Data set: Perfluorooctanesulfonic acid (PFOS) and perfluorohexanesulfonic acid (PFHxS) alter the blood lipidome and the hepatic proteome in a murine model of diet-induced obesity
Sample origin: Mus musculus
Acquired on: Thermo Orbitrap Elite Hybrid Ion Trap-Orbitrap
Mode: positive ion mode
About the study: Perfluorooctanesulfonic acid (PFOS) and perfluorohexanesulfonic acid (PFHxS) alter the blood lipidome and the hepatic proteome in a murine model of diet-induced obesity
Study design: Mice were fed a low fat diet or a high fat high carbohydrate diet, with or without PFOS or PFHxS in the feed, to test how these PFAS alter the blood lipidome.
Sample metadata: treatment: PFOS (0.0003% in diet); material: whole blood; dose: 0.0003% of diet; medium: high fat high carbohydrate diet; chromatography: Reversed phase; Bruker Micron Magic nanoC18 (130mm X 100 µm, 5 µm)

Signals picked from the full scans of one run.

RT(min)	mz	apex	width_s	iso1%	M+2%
1.11	725.163	1.1e6	57	61	46
1.11	732.553	7.3e5	84	48	-
1.11	706.538	5.5e5	72	-	-
1.11	547.095	4.3e5	54	-	-
1.11	526.094	4.3e5	27	-	-
1.11	567.298	3.6e5	63	63	-
1.16	487.092	9.5e6	22	25	18
1.16	839.174	9.2e6	63	68	52
1.16	789.619	1.3e6	78	-	-
1.16	931.203	7.6e5	72	89	83
1.16	410.179	6.0e5	12	-	-
1.16	812.616	5.2e5	51	51	-
1.16	681.134	4.7e5	35	-	-
1.16	745.191	4.6e5	29	-	-
1.16	713.106	4.3e5	39	61	-
1.16	613.340	4.2e5	87	-	-
1.16	473.076	3.8e5	36	-	-
1.16	388.196	3.7e5	12	-	-
1.16	522.260	3.5e5	70	-	-
1.16	621.113	3.2e5	66	-	-
1.16	814.632	3.1e5	63	-	-
1.16	589.343	3.0e5	32	-	-
1.16	449.096	2.7e5	16	-	-
1.16	894.227	2.3e5	32	-	-
1.22	857.185	8.5e5	45	62	47
1.22	694.135	4.6e5	57	-	-
1.22	469.081	2.7e5	32	-	-
1.22	545.316	2.7e5	29	-	-
1.22	1084.257	2.6e5	41	-	-
1.22	623.040	2.5e5	36	-	-
1.27	783.166	6.8e6	33	63	41
1.27	778.211	5.8e5	30	-	-
1.27	661.654	5.1e5	50	-	-
1.27	1021.236	4.8e5	54	-	-
1.27	1093.276	3.4e5	60	-	-
1.27	527.159	3.3e5	39	-	-
1.27	1009.217	3.3e5	32	-	-
1.31	1259.325	1.2e6	60	112	-
1.31	605.136	6.8e5	68	50	-
1.37	411.094	2.5e8	15	37	19
